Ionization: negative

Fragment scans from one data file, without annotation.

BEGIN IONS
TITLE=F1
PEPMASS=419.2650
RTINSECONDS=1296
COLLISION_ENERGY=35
139.014 3
142.954 3
157.026 4
175.038 6
197.206 4
225.204 12
243.053 3
243.216 100
244.220 12
357.258 10
359.238 7
375.270 3
401.252 37
402.256 6
END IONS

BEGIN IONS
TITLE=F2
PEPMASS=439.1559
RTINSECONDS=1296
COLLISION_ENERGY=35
170.999 4
175.041 8
193.053 2
233.005 23
263.107 100
263.109 17
263.190 3
264.110 11
359.148 3
371.205 4
381.191 32
382.195 5
395.244 3
403.175 7
421.226 2
421.299 5
END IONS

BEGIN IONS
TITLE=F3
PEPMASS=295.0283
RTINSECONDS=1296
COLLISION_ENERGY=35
215.064 100
215.997 3
251.026 12
END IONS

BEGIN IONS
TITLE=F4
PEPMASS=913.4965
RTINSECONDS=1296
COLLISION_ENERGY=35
381.184 15
509.315 100
510.319 19
531.299 86
532.303 17
560.298 4
605.306 6
665.333 11
707.347 58
708.350 15
737.449 11
738.454 2
END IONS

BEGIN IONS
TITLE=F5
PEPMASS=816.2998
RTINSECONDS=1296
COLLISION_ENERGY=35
404.001 26
405.005 3
411.107 4
433.090 6
434.100 3
494.129 4
509.117 4
610.150 100
611.153 20
641.385 2
697.252 2
737.240 2
756.273 5
END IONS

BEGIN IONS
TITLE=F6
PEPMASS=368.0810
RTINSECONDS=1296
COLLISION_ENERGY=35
191.071 16
288.124 100
289.127 13
323.163 4
349.202 2
END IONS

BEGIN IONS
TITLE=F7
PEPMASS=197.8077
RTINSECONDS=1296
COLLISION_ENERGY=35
79.957 8
119.050 100
127.051 18
135.081 9
135.901 11
140.046 18
151.061 28
153.055 5
153.092 39
153.128 7
154.025 8
154.062 32
156.056 6
160.841 8
162.839 20
168.981 5
169.065 5
179.071 9
180.102 5
182.022 5
END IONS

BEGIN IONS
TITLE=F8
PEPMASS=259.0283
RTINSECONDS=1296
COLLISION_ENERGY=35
79.956 29
80.964 25
139.004 15
146.034 11
159.041 44
161.057 39
164.044 11
179.031 79
180.070 100
187.035 31
187.046 16
190.924 11
215.066 25
215.079 14
219.026 12
221.836 18
221.850 10
223.833 12
224.056 30
224.070 14
241.174 15
244.067 16
END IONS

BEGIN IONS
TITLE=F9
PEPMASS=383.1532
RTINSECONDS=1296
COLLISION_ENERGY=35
113.024 46
114.027 17
172.991 14
175.024 100
176.028 51
177.029 19
187.007 13
193.035 20
194.038 10
209.136 32
255.142 13
278.194 14
301.071 26
303.088 27
304.118 23
338.106 22
339.109 15
340.157 10
353.142 15
365.195 35
365.233 32
368.128 11
END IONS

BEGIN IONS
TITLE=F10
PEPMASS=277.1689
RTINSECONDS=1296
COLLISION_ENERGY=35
164.098 2
167.085 3
181.102 9
190.079 24
191.082 2
197.098 3
208.092 100
209.095 10
215.163 7
233.138 5
233.175 9
235.154 4
259.156 74
260.160 10
END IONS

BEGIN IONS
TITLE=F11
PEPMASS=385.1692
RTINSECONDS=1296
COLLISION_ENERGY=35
169.065 6
170.934 48
171.006 9
220.064 44
221.068 8
248.960 21
251.038 53
252.040 6
273.020 62
274.023 8
277.045 4
293.115 5
316.947 5
317.009 13
317.098 8
341.008 33
355.158 100
356.162 14
359.018 85
360.021 11
367.211 10
367.248 7
END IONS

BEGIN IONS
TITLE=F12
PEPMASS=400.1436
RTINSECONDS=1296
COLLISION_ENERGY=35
219.102 6
222.044 3
320.186 100
321.190 15
382.133 2
END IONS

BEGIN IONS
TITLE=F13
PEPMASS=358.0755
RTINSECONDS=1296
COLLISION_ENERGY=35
113.024 5
125.006 92
149.060 5
182.028 25
193.050 42
206.045 7
209.027 5
232.061 100
233.065 9
270.095 4
278.139 8
279.076 5
279.124 9
280.098 4
314.086 13
314.141 10
324.087 13
330.080 28
331.084 5
339.181 8
339.217 6
340.065 4
END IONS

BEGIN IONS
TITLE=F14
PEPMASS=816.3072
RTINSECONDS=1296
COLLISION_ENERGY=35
404.009 26
405.013 3
411.114 2
433.099 3
434.107 3
494.137 3
509.126 3
610.158 100
611.161 19
641.252 3
697.261 3
756.280 3
END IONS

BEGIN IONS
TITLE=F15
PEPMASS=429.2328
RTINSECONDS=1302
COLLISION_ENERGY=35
175.038 17
238.097 15
253.039 100
253.119 12
253.202 19
255.003 13
262.134 31
301.131 15
307.145 23
332.125 13
349.123 34
349.234 17
361.128 12
381.208 68
385.039 38
385.201 12
410.236 19
411.178 95
411.218 28
411.275 33
412.182 19
412.218 13
END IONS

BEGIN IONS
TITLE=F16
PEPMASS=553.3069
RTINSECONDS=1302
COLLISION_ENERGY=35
377.305 4
495.342 100
496.346 24
END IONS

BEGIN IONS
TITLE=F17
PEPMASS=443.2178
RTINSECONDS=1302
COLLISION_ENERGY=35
383.138 38
413.140 100
414.085 20
END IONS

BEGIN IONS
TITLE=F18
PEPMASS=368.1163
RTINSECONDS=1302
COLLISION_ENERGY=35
191.090 5
288.152 100
289.155 14
END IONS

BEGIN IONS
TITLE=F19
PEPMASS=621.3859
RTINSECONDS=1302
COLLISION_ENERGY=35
217.038 4
445.337 100
446.341 25
541.315 5
553.307 34
553.353 5
554.310 9
584.238 3
585.244 9
586.241 4
END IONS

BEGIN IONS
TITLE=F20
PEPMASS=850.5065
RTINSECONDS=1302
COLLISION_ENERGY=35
354.163 7
381.185 100
382.189 13
383.182 17
384.185 8
385.199 12
443.208 24
444.212 11
445.223 5
467.261 8
468.267 5
468.310 21
469.313 5
495.335 9
542.316 8
582.351 12
602.342 12
643.250 5
644.254 8
644.357 67
645.361 14
674.458 16
END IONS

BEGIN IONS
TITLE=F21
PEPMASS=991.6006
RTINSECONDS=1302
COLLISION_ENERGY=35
495.295 100
496.299 17
END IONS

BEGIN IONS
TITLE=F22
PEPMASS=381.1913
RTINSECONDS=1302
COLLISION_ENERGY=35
113.035 43
131.048 6
157.029 3
175.042 100
176.045 5
193.054 9
205.143 7
301.137 2
301.173 3
302.132 2
363.179 3
END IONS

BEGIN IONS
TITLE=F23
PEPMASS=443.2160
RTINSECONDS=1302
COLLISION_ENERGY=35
383.190 36
384.193 5
413.203 100
414.206 16
425.204 2
END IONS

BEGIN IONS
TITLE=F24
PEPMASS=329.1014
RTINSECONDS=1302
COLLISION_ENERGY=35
135.058 4
151.054 4
203.127 5
205.143 24
206.146 2
215.022 100
216.026 5
249.137 13
END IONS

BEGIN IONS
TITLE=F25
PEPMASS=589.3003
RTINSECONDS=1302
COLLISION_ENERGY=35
391.285 14
395.256 26
411.251 22
413.161 9
413.267 100
414.270 17
431.278 15
455.278 9
471.272 45
472.276 9
520.787 10
520.849 36
521.001 22
521.073 36
522.082 23
529.278 51
530.282 9
545.311 13
553.174 15
553.277 26
571.288 67
572.292 14
END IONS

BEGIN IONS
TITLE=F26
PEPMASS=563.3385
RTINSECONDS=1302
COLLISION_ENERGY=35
495.344 100
496.348 24
END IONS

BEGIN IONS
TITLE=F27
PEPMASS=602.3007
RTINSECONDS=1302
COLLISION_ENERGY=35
381.210 100
382.213 14
399.220 50
400.224 6
426.160 7
426.195 31
427.199 5
482.257 30
483.261 4
522.234 4
523.254 22
533.235 5
534.239 11
535.252 6
602.299 12
END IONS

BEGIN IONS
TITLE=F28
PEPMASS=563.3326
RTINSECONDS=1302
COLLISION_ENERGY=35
483.301 3
495.338 100
496.342 24
END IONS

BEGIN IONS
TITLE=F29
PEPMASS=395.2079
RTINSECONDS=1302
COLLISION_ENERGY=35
113.024 14
129.019 8
157.014 20
175.025 25
187.007 61
193.035 26
219.175 19
220.179 7
316.122 11
316.155 78
317.067 20
317.101 11
317.158 12
328.904 16
335.186 8
351.254 10
353.270 32
377.197 100
377.232 9
378.200 58
379.211 25
379.249 19
END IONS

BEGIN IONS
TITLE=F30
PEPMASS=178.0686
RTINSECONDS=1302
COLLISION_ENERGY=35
134.079 100
END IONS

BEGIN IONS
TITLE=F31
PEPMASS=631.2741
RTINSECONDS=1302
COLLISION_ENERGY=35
227.129 61
228.132 5
249.111 24
363.142 7
381.156 11
383.132 6
421.060 4
425.142 58
426.147 8
427.859 4
455.241 100
456.206 6
456.245 16
495.846 6
511.252 8
511.292 7
562.822 9
562.916 4
563.243 6
563.285 41
563.985 11
564.289 9
END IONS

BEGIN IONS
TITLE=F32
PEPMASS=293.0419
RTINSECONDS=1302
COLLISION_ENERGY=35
96.971 4
213.077 100
214.081 11
265.206 2
END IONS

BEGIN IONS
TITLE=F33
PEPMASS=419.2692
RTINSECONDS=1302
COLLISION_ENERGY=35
139.017 4
157.030 7
175.042 11
193.054 6
197.210 4
217.003 6
225.208 6
243.057 11
243.119 7
243.220 100
244.224 13
337.235 4
339.042 6
339.118 5
351.086 37
352.089 5
357.262 6
359.242 5
375.291 6
401.255 28
402.262 5
419.270 4
END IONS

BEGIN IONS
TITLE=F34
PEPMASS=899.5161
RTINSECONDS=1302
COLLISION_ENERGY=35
381.187 13
385.199 3
495.335 100
496.339 20
511.292 8
515.303 5
517.319 34
518.323 6
535.331 20
536.334 4
577.345 3
591.326 30
592.328 3
631.360 51
632.363 10
651.352 40
652.356 9
693.366 99
694.370 25
723.468 32
724.472 10
881.504 4
END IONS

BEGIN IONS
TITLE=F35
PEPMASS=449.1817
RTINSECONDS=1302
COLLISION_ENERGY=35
175.038 6
351.193 10
369.205 2
381.188 100
382.191 16
403.172 3
END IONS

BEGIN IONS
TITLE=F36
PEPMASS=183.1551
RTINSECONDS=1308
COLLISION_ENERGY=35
74.030 8
79.963 5
112.994 6
119.060 100
120.063 6
126.041 4
137.108 6
138.918 11
139.088 12
139.124 12
140.083 11
152.033 6
157.090 9
165.069 5
165.106 8
165.142 7
169.079 61
END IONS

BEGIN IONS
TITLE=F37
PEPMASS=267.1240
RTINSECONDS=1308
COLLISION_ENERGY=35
223.147 100
224.072 3
224.122 3
END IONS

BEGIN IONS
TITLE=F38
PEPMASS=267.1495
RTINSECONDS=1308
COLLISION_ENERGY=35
223.184 100
224.016 4
224.098 3
END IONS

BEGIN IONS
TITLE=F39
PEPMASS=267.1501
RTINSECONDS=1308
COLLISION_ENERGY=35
223.146 100
224.005 4
224.098 3
END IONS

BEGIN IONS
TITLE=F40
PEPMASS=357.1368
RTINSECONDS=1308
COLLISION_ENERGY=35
163.093 100
164.097 9
216.137 16
217.141 2
230.062 2
231.162 23
232.166 3
233.178 67
234.182 10
243.058 3
276.188 5
277.099 2
277.137 3
277.172 35
278.176 5
311.112 3
312.872 5
313.142 9
313.211 4
314.172 5
339.193 3
339.251 3
END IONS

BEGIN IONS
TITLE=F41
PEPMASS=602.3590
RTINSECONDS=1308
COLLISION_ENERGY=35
381.248 100
382.253 21
399.260 54
400.264 11
425.221 17
426.202 7
426.238 52
426.365 9
427.241 8
431.274 6
447.204 8
480.327 6
482.302 26
483.308 5
523.305 74
534.292 18
535.302 10
545.290 14
602.358 35
END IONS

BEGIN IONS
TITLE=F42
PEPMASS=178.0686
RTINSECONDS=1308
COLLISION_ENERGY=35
134.092 100
END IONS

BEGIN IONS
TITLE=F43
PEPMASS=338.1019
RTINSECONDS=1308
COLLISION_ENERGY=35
258.137 100
259.085 3
259.141 14
319.182 2
END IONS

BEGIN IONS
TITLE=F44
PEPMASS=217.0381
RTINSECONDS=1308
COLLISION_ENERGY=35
79.965 29
80.973 14
137.073 100
138.077 5
END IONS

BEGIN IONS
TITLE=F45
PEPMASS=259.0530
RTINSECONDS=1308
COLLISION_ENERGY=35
79.965 3
179.088 100
180.092 10
END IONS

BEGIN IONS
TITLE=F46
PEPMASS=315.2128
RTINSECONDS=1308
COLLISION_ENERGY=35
99.092 21
124.021 7
145.066 16
153.108 28
171.121 17
187.153 100
188.158 7
191.128 7
215.114 42
219.868 26
233.107 8
235.085 49
235.121 36
251.059 10
253.206 53
268.878 9
271.033 10
271.236 6
297.200 44
297.237 27
300.094 11
301.101 8
END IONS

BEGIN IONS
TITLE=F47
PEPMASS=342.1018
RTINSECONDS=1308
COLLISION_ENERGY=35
262.145 100
263.148 15
END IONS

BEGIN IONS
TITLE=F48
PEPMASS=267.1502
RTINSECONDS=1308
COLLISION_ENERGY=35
223.091 100
224.086 6
END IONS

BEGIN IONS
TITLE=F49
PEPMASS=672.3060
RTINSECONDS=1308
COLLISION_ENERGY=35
451.215 22
452.218 4
453.230 11
454.235 2
465.247 2
478.263 3
495.259 5
495.296 4
496.140 4
496.272 100
497.112 3
497.276 24
565.172 4
574.337 4
593.186 4
605.164 7
613.358 8
614.360 6
END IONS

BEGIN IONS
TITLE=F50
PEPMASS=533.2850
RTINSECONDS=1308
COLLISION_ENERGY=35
357.296 4
465.290 100
466.294 23
515.238 3
END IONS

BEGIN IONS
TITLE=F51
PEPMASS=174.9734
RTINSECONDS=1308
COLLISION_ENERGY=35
130.921 100
146.997 3
END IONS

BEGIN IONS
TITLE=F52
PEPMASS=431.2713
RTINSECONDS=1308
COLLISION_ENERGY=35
113.037 5
157.031 7
175.043 20
187.117 6
193.056 32
237.210 6
255.059 27
255.223 100
256.062 3
256.226 13
261.161 7
313.234 3
351.143 3
362.910 2
369.210 4
369.264 5
371.332 7
387.044 3
413.259 43
413.294 3
414.236 3
414.263 8
END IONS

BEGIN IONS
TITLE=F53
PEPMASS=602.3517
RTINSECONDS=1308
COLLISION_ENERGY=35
381.241 88
382.245 20
399.254 47
400.257 8
408.182 6
426.195 9
426.231 46
426.267 7
426.359 8
427.236 5
466.291 5
482.296 26
483.302 5
522.277 9
523.298 100
533.282 5
534.285 31
535.297 13
545.283 4
566.318 4
602.351 20
END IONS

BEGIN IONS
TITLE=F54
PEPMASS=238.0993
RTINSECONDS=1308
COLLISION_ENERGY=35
79.964 2
96.968 100
98.964 3
193.177 3
195.120 2
195.156 2
END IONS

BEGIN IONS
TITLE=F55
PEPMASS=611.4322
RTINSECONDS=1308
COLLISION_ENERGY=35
436.274 14
436.309 2
493.394 11
494.397 3
521.222 4
538.227 2
543.232 3
551.404 13
552.409 4
565.279 2
566.225 19
567.229 5
568.113 3
575.204 4
593.218 3
593.419 100
594.422 25
END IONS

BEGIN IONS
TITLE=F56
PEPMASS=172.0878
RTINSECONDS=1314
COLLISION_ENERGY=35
156.039 100
156.998 61
158.022 7
END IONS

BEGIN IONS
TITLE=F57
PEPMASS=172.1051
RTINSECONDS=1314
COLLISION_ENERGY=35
131.142 3
154.979 4
156.007 100
157.007 66
END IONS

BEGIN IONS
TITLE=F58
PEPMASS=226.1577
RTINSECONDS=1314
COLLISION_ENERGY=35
93.056 12
118.078 5
132.095 4
137.913 6
145.092 42
146.095 6
159.109 100
160.112 15
172.106 5
173.126 12
181.090 7
182.091 18
183.157 94
184.161 9
185.127 10
186.075 4
188.050 8
197.116 8
199.144 15
209.139 12
210.125 17
211.133 7
END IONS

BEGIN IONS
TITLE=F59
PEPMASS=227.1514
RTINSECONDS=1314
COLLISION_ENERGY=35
183.107 100
184.079 2
209.077 17
END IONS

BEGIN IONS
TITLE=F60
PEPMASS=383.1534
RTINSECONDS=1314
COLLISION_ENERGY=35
209.137 13
216.981 20
220.065 22
235.170 14
236.173 24
255.142 15
293.986 14
296.071 16
301.144 100
302.148 100
303.087 84
303.150 44
304.090 14
304.118 31
321.243 17
322.050 66
338.984 22
339.103 29
339.254 16
340.061 67
365.195 33
365.233 34
END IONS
